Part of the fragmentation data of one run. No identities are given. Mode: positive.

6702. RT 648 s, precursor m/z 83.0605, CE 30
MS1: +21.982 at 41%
[56.050,20]
[83.061,1000]

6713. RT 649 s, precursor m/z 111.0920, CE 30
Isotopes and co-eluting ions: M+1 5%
[70.065,222]
[111.092,1000]

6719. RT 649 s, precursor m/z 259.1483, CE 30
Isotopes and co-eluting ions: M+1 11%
[63.756,244]
[68.955,243]
[89.473,242]
[113.235,235]
[127.392,273]
[157.357,263]
[192.732,309]
[215.901,582]
[253.881,1000]

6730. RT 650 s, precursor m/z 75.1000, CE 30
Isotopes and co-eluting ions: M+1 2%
[58.977,5]
[75.100,1000]

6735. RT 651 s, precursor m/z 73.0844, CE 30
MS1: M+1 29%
[73.084,1000]

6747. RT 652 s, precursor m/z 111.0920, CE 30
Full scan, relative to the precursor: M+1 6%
[70.065,206]
[111.092,1000]

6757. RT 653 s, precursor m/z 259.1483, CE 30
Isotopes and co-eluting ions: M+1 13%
[60.551,194]
[65.763,207]
[66.875,208]
[71.170,201]
[105.380,227]
[107.752,214]
[115.067,265]
[128.635,247]
[215.902,246]
[253.881,1000]

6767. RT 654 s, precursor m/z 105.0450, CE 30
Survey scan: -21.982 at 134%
[53.968,903]
[55.218,768]
[65.299,908]
[79.758,1000]

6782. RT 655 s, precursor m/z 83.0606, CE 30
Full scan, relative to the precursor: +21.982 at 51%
[83.061,1000]

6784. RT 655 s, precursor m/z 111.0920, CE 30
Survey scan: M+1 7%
[70.065,212]
[111.092,1000]

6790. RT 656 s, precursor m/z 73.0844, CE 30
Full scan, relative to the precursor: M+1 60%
[73.084,1000]

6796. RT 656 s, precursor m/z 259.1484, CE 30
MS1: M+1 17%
[183.112,252]
[197.892,342]
[215.903,344]
[253.882,1000]

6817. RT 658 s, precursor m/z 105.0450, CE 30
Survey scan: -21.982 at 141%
[82.669,961]
[84.662,938]
[88.933,1000]

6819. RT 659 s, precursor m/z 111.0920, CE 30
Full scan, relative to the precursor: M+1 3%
[70.065,215]
[111.092,1000]

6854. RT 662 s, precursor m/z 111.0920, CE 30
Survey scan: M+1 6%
[70.065,216]
[111.092,1000]

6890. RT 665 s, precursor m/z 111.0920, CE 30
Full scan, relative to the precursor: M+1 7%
[70.065,218]
[111.092,1000]

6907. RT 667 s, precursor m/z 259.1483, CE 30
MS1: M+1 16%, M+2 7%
[197.892,487]
[205.900,219]
[215.901,333]
[253.881,1000]

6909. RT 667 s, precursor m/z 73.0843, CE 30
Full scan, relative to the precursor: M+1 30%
[62.760,20]
[73.084,1000]

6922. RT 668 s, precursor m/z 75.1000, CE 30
[75.100,1000]

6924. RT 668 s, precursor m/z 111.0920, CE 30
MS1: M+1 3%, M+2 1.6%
[70.065,210]
[111.092,1000]

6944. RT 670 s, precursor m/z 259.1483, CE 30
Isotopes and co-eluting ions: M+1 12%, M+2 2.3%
[197.892,380]
[201.145,234]
[215.902,729]
[253.882,1000]

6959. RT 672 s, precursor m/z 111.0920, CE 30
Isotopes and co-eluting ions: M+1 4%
[70.065,225]
[111.092,1000]

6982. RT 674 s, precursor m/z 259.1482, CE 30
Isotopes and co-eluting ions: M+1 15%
[121.963,221]
[197.891,378]
[215.902,796]
[253.881,1000]

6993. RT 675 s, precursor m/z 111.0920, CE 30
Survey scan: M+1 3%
[70.065,203]
[111.092,1000]

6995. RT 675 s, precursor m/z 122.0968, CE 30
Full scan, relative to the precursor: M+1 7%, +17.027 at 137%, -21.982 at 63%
[122.061,63]
[122.097,1000]

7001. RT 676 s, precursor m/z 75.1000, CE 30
[75.100,1000]

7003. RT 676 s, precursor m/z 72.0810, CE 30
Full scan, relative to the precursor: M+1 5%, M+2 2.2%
[55.055,25]
[72.081,1000]

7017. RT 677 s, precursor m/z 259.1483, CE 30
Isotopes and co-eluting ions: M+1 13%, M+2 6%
[127.833,160]
[197.892,254]
[215.901,371]
[253.881,1000]

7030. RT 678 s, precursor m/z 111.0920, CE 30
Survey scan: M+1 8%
[70.065,226]
[111.092,1000]

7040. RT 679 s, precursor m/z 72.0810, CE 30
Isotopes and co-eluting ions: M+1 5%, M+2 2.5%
[55.055,25]
[72.081,1000]

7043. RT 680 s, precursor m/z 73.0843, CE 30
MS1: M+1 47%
[58.411,23]
[73.084,1000]

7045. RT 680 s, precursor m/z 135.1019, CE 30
[62.693,1000]

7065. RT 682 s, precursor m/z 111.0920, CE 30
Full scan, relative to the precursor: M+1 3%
[70.065,213]
[111.092,1000]

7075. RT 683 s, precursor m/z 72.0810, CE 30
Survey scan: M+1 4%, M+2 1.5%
[55.055,26]
[72.081,1000]

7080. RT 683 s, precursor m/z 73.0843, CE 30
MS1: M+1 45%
[73.084,1000]

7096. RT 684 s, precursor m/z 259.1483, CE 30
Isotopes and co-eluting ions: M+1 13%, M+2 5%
[81.590,237]
[197.892,466]
[200.632,312]
[215.903,560]
[253.881,1000]

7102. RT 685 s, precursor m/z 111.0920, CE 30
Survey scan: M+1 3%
[70.065,213]
[111.092,1000]

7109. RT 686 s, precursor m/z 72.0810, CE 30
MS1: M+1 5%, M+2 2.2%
[55.055,27]
[72.081,1000]

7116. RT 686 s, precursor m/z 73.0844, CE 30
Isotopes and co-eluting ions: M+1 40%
[73.084,1000]

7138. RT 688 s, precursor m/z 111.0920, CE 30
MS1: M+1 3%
[70.065,205]
[111.092,1000]

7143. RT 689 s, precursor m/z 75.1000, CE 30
[51.006,6]
[67.056,7]
[75.100,1000]

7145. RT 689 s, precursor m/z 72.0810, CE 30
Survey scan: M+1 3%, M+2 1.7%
[55.055,21]
[72.081,1000]

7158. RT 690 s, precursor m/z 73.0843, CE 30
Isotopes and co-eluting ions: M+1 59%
[56.058,17]
[73.084,1000]

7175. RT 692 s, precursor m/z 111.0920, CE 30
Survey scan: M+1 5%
[70.065,216]
[111.092,1000]

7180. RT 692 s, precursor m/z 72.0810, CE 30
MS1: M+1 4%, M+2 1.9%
[55.055,20]
[72.081,1000]

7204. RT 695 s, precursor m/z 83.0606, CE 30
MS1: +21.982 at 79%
[56.050,21]
[83.061,1000]

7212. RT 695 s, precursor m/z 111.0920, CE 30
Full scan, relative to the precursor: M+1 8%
[70.065,223]
[111.092,1000]

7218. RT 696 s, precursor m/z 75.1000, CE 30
[75.100,1000]

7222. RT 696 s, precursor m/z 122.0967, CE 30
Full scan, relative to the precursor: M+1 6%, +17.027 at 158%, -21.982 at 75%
[79.055,9]
[122.097,1000]

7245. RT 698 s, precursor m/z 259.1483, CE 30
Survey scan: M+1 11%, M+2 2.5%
[197.892,426]
[215.903,911]
[220.083,200]
[253.882,1000]

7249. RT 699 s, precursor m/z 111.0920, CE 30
[70.065,198]
[111.092,1000]

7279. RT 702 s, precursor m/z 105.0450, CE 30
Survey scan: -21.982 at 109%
[52.360,785]
[52.666,800]
[57.106,1000]
[94.905,767]

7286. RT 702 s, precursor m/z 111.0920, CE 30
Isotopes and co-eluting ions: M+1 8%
[70.065,239]
[111.092,1000]

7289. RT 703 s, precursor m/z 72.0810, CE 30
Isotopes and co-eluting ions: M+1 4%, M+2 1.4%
[55.055,24]
[72.081,1000]

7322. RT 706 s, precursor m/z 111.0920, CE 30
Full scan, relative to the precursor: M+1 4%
[70.065,219]
[111.092,1000]

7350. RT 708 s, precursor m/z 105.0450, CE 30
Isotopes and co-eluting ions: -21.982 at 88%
[83.663,886]
[90.775,888]
[95.049,1000]

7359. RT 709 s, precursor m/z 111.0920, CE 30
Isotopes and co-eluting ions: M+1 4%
[70.065,224]
[111.092,1000]

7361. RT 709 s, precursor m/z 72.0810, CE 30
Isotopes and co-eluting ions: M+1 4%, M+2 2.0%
[55.055,23]
[72.081,1000]

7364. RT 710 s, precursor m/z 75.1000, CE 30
[75.100,1000]

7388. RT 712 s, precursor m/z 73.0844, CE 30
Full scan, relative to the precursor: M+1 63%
[73.084,1000]

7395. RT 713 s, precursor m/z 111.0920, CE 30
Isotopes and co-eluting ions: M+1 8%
[70.065,230]
[111.092,1000]

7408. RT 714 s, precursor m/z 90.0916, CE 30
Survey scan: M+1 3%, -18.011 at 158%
[72.081,1000]

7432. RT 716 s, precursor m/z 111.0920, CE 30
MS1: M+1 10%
[70.065,217]
[111.092,1000]

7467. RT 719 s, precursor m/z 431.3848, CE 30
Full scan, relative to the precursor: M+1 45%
[60.350,719]
[73.568,818]
[83.418,862]
[125.171,819]
[126.787,871]
[196.259,807]
[226.181,1000]
[394.854,857]

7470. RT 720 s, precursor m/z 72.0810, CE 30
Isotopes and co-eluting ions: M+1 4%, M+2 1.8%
[55.055,24]
[72.081,1000]

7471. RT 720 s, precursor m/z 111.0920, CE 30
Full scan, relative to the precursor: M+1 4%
[70.065,233]
[111.092,1000]

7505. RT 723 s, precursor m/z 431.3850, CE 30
[95.086,690]
[109.900,803]
[172.189,681]
[376.299,1000]

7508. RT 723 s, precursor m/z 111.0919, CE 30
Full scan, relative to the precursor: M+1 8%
[70.065,226]
[111.092,1000]

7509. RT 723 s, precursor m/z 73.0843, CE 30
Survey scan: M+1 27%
[59.327,19]
[73.084,1000]

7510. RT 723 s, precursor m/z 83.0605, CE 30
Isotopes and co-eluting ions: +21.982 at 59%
[83.061,1000]

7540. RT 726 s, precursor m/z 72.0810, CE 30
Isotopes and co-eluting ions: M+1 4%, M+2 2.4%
[55.055,21]
[72.081,1000]

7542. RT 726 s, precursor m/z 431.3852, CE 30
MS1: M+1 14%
[51.369,817]
[73.127,750]
[89.551,832]
[116.259,884]
[119.424,804]
[148.147,1000]
[213.156,984]
[225.533,963]

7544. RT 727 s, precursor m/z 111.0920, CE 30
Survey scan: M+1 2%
[70.065,206]
[111.092,1000]

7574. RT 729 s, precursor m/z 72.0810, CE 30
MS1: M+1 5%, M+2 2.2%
[55.055,23]
[72.081,1000]

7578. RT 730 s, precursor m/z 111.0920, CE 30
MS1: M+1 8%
[70.065,233]
[111.092,1000]

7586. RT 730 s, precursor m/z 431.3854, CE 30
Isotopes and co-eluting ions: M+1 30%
[54.919,850]
[62.985,892]
[249.097,903]
[420.081,1000]

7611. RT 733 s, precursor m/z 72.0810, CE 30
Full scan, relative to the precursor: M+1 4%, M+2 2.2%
[55.055,27]
[72.081,1000]

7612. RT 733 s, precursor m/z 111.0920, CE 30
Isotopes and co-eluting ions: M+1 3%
[70.065,221]
[111.092,1000]

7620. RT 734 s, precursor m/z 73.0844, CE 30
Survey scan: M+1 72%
[57.752,17]
[69.560,19]
[73.084,1000]

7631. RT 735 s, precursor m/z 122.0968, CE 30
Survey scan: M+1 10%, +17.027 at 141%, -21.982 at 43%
[79.055,11]
[122.097,1000]

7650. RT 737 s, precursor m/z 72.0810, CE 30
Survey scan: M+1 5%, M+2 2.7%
[55.055,21]
[72.081,1000]

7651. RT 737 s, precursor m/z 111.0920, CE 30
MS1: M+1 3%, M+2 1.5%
[70.065,225]
[111.092,1000]

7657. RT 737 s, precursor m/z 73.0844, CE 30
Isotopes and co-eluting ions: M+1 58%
[73.084,1000]
[73.389,17]

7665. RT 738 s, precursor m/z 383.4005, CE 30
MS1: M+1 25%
[56.245,701]
[58.437,730]
[67.320,725]
[69.644,602]
[83.782,680]
[156.155,647]
[157.238,632]
[183.001,625]
[201.016,1000]

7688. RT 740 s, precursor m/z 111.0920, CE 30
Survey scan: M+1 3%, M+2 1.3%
[70.065,231]
[111.092,1000]

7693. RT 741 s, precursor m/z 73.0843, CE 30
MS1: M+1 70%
[73.084,1000]

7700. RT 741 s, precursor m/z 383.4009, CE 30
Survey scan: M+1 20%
[51.955,880]
[62.765,840]
[64.239,1000]
[77.394,840]
[135.797,943]
[192.554,902]
[198.522,929]
[215.473,944]

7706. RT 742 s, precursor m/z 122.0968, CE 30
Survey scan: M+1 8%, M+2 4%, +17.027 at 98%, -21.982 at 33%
[79.054,5]
[122.097,1000]

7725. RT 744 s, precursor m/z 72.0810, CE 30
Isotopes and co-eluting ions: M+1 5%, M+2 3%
[55.055,23]
[72.081,1000]

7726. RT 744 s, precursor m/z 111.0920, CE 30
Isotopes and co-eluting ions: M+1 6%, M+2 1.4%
[70.065,214]
[111.092,1000]

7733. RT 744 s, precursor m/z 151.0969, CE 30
[188.050,771]
[528.841,879]
[879.252,964]
[888.476,900]
[1036.853,979]
[1056.681,1000]

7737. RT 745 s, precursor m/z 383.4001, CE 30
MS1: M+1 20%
[73.586,876]
[102.648,961]
[145.214,1000]

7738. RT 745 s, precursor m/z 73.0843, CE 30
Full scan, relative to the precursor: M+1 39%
[73.084,1000]

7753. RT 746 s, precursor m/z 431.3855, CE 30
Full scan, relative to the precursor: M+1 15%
[55.667,668]
[61.014,675]
[71.600,744]
[126.809,878]
[158.791,747]
[185.896,769]
[328.649,1000]
[381.503,783]
[404.270,776]

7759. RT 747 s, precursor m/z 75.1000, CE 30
[75.100,1000]

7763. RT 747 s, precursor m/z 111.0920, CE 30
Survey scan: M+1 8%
[70.065,217]
[111.092,1000]

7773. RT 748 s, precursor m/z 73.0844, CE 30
[52.856,22]
[73.084,1000]

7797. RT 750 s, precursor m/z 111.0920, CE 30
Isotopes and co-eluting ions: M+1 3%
[70.065,220]
[111.092,1000]

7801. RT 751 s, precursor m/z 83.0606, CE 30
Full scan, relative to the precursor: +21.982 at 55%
[56.050,9]
[83.061,1000]

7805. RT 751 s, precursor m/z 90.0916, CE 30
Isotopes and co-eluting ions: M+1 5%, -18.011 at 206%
[72.081,1000]

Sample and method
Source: Homo sapiens
Mass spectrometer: Thermo Q Exactive Plus Orbitrap
Time: time point 15
Method: HILIC, positive mode
Material: jejunum lumen supernatant
Run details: factor: Time point 15
Data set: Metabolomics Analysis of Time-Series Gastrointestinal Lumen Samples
